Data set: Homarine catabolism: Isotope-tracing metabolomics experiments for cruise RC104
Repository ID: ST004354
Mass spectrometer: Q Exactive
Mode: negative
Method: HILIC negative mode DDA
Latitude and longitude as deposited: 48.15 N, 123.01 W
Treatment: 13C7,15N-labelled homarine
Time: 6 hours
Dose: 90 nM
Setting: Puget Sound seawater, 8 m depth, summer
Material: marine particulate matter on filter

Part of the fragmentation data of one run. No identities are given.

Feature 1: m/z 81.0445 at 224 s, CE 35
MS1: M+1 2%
strong (>30%): 81.045
medium (5-30%): 64.018 65.013
weak (<5%): 69.013

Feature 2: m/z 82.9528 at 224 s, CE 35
strong (>30%): 82.953
medium (5-30%): 66.958

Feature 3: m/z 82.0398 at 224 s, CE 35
strong (>30%): 82.040
medium (5-30%): 64.018 65.997 66.009
weak (<5%): 66.958

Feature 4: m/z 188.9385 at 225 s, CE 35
strong (>30%): 56.995 83.049 188.939
medium (5-30%): 59.984 81.033 82.953 145.050 147.067
weak (<5%): 65.013 73.028 79.956 101.060 106.040 127.039 159.820 162.066

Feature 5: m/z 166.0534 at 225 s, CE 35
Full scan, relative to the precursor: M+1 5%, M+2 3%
strong (>30%): 79.956 166.053
weak (<5%): 80.964

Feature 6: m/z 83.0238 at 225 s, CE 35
strong (>30%): 83.024
medium (5-30%): 66.958

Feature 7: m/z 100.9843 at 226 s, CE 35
strong (>30%): 56.995 58.029 60.992 74.993
medium (5-30%): 61.987

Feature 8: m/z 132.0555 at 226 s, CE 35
strong (>30%): 67.029 91.029 105.045 132.056
medium (5-30%): 64.018 65.013 69.086 77.013 81.044 93.000
weak (<5%): 50.002 124.964

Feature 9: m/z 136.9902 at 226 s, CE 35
strong (>30%): 79.956 93.045 136.990
medium (5-30%): 64.969
weak (<5%): 66.034 73.028

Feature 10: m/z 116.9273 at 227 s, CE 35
strong (>30%): 116.927
medium (5-30%): 99.925
weak (<5%): 57.033 68.914 73.028 90.008 106.131

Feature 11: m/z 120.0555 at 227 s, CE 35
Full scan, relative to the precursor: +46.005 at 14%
strong (>30%): 120.056
weak (<5%): 61.987 65.013 79.029 79.956 103.919

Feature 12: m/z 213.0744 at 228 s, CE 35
strong (>30%): 213.078
medium (5-30%): 63.961 64.969 147.100 149.115
weak (<5%): 65.968 66.965 92.049 93.053 94.037 136.043 137.046 141.001 142.004 146.096 148.112 156.011 157.015

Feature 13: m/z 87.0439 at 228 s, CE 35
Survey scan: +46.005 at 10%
strong (>30%): 87.044
weak (<5%): 52.390 53.557 55.389 58.141 66.054 72.793 82.530

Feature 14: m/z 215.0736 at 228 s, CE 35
strong (>30%): 215.074
medium (5-30%): 65.957 66.965 85.028 147.100 149.115
weak (<5%): 92.049 93.053 112.015 113.023 138.039 139.042 142.996 144.000 144.008 158.007 159.011 171.019

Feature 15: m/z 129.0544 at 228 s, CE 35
strong (>30%): 50.918 59.013 65.013 72.038 85.028 129.055

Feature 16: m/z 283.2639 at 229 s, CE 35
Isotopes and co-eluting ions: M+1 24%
strong (>30%): 283.264

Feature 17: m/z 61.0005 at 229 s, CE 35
strong (>30%): 60.992

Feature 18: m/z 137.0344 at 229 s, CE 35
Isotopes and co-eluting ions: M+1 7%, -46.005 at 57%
strong (>30%): 79.956 93.045
medium (5-30%): 64.969 137.035
weak (<5%): 65.997 66.034 73.028

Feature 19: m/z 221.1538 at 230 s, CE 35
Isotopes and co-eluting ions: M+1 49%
strong (>30%): 221.154
weak (<5%): 56.995 59.984 66.039 75.110 95.989 121.028 123.901 154.946 161.033 163.986 164.083 185.935 205.123 207.139 218.930

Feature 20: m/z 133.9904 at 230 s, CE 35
strong (>30%): 80.964
medium (5-30%): 65.013 107.024 133.991
weak (<5%): 65.997 79.956 91.029 92.013 106.040

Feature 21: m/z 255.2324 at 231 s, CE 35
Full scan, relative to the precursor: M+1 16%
strong (>30%): 255.233

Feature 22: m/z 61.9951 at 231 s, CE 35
strong (>30%): 61.987 61.995
weak (<5%): 60.992

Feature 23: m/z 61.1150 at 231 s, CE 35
strong (>30%): 60.992

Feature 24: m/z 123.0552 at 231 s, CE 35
strong (>30%): 81.045 82.029 123.055
medium (5-30%): 56.995 58.029 59.984 64.018 70.933 79.082 79.956 82.040

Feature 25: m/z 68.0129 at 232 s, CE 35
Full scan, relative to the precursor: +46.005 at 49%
strong (>30%): 50.002 68.013
weak (<5%): 65.997

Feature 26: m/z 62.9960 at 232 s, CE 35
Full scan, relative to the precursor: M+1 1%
strong (>30%): 62.996

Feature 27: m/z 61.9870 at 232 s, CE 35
strong (>30%): 61.987 61.995

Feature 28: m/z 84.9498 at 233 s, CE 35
strong (>30%): 84.950
medium (5-30%): 68.955

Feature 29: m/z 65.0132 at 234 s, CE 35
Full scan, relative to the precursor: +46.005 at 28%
strong (>30%): 65.013
weak (<5%): 64.005 64.969

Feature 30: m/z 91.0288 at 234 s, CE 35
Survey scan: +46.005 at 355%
strong (>30%): 91.029
medium (5-30%): 50.002 74.990 75.961
weak (<5%): 57.065 59.966 64.018

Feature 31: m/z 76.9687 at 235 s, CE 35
strong (>30%): 76.969
weak (<5%): 59.966 59.984

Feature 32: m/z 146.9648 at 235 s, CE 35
strong (>30%): 61.987
medium (5-30%): 105.045
weak (<5%): 65.013 106.040 119.024 120.055 126.864

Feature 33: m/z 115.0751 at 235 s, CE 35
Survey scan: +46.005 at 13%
strong (>30%): 115.075
medium (5-30%): 71.013 71.049 73.039 97.930
weak (<5%): 75.999

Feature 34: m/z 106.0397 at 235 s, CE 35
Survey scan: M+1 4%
strong (>30%): 106.040
medium (5-30%): 64.018 65.013
weak (<5%): 59.995 79.029

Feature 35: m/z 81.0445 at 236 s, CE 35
strong (>30%): 81.045
medium (5-30%): 65.013
weak (<5%): 64.018

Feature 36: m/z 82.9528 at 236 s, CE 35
strong (>30%): 82.953
medium (5-30%): 66.958

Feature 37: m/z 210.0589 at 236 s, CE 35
strong (>30%): 141.001 156.012 210.059
medium (5-30%): 63.961 64.969 92.049
weak (<5%): 54.891 132.011 146.096 156.056 183.067

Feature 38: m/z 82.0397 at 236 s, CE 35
strong (>30%): 82.040
medium (5-30%): 65.997 66.009 66.958
weak (<5%): 64.018 65.013 68.964

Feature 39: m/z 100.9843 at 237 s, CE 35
strong (>30%): 56.995 58.029 60.992 74.993
medium (5-30%): 58.924 61.058 70.101

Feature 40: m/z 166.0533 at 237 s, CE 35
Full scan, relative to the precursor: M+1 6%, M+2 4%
strong (>30%): 79.956 166.053
weak (<5%): 80.964

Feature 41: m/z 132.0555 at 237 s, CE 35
strong (>30%): 67.029 91.029 132.056
medium (5-30%): 64.018 65.013 77.013 81.044 93.000 105.045
weak (<5%): 50.002 68.897 88.909 95.085

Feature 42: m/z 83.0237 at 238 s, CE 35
strong (>30%): 83.024
medium (5-30%): 66.958

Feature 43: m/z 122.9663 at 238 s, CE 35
strong (>30%): 81.044 82.029
medium (5-30%): 56.995 58.029 59.061 59.984 63.091 64.018 65.013 79.956 82.088 83.102 96.044 117.955

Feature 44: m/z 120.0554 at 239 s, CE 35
strong (>30%): 120.056
weak (<5%): 61.987 65.025 65.997 66.008 69.000 79.029 79.956 93.045 100.138

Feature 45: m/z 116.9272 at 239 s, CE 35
strong (>30%): 116.927
medium (5-30%): 99.925
weak (<5%): 57.033 66.071 73.028 90.008

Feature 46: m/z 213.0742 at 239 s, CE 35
strong (>30%): 213.078
medium (5-30%): 63.961 64.969 147.100 149.115
weak (<5%): 65.968 66.965 92.049 93.053 134.027 136.043 137.046 141.000 142.004 146.097 148.112 156.011 157.015

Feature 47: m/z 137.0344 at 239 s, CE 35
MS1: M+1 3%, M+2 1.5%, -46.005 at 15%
strong (>30%): 93.045
medium (5-30%): 79.956 137.035
weak (<5%): 64.969 66.034

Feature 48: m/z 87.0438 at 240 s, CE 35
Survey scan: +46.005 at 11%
strong (>30%): 87.044
weak (<5%): 60.048 69.959

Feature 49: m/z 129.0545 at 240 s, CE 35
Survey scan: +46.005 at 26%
strong (>30%): 65.013 68.940 83.049 85.065 129.055

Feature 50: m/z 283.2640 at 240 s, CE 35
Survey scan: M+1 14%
strong (>30%): 283.264
weak (<5%): 218.229

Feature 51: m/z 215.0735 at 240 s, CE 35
strong (>30%): 215.074
medium (5-30%): 65.957 66.965 85.028 144.000 147.100 149.116
weak (<5%): 92.049 93.053 111.008 112.015 113.023 138.039 139.042 142.996 144.008 158.007 159.011

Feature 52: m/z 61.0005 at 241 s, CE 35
strong (>30%): 60.992

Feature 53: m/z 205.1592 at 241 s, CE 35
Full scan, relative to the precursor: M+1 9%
strong (>30%): 205.159
medium (5-30%): 56.995
weak (<5%): 59.984 72.968 166.053 189.128

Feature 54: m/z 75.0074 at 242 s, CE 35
strong (>30%): 75.007
medium (5-30%): 59.966 72.992 73.028
weak (<5%): 52.073 58.488 61.535 64.094 66.255

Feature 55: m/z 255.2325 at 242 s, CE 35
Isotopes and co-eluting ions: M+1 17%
strong (>30%): 255.233

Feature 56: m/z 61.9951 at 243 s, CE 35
strong (>30%): 61.987 61.995

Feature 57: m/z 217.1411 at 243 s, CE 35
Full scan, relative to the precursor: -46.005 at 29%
strong (>30%): 78.907 85.028 86.109 145.012 187.108

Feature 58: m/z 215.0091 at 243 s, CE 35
strong (>30%): 66.965 85.028 215.009
medium (5-30%): 65.957 93.053 112.015 142.996 144.000 144.008 147.100 149.115
weak (<5%): 92.049 111.008 113.023 138.039 139.042 158.007 159.011

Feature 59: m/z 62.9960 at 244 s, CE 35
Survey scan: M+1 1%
strong (>30%): 62.996

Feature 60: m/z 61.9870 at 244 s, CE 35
strong (>30%): 61.987 61.995
weak (<5%): 60.992

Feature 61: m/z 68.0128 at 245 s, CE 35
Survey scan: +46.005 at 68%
strong (>30%): 50.002 68.013
weak (<5%): 53.483 65.997

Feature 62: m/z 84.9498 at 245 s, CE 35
strong (>30%): 84.950
weak (<5%): 68.955

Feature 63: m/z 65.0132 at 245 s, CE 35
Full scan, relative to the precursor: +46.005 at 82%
strong (>30%): 65.013
weak (<5%): 63.961 64.005 64.969

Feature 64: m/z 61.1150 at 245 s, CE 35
strong (>30%): 60.992

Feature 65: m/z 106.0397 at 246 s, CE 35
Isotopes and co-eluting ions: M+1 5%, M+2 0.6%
strong (>30%): 106.040
medium (5-30%): 64.018 65.013
weak (<5%): 59.995 79.029

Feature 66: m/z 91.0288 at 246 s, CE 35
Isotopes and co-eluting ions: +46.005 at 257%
strong (>30%): 91.029
medium (5-30%): 50.002 74.990
weak (<5%): 59.966 61.003 64.018 65.013 66.026 71.994 72.005 75.961

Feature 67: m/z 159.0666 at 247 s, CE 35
strong (>30%): 78.918 97.028 118.941 132.056 159.066
medium (5-30%): 59.013 61.987 65.013 74.993 91.029 93.053 106.040 113.096 115.039 115.075 118.040 119.048 136.951

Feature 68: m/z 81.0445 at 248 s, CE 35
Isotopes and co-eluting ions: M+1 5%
strong (>30%): 81.045
medium (5-30%): 64.018 65.013

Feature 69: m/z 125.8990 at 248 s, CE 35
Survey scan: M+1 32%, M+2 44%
strong (>30%): 125.899
weak (<5%): 66.015 71.882 96.880 100.077

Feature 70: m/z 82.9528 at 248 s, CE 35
strong (>30%): 82.953
medium (5-30%): 66.958

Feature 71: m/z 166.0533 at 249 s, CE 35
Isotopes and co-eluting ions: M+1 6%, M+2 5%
strong (>30%): 79.956 166.053
weak (<5%): 80.964

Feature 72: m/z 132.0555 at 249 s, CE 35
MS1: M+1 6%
strong (>30%): 67.029 91.029 132.056
medium (5-30%): 50.002 56.035 64.018 65.013 77.013 81.045 93.000 105.045
weak (<5%): 78.870 78.953 107.076 120.133

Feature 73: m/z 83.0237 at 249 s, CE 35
strong (>30%): 83.024
medium (5-30%): 66.958

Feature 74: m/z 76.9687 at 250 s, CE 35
strong (>30%): 76.969
weak (<5%): 59.966 59.984
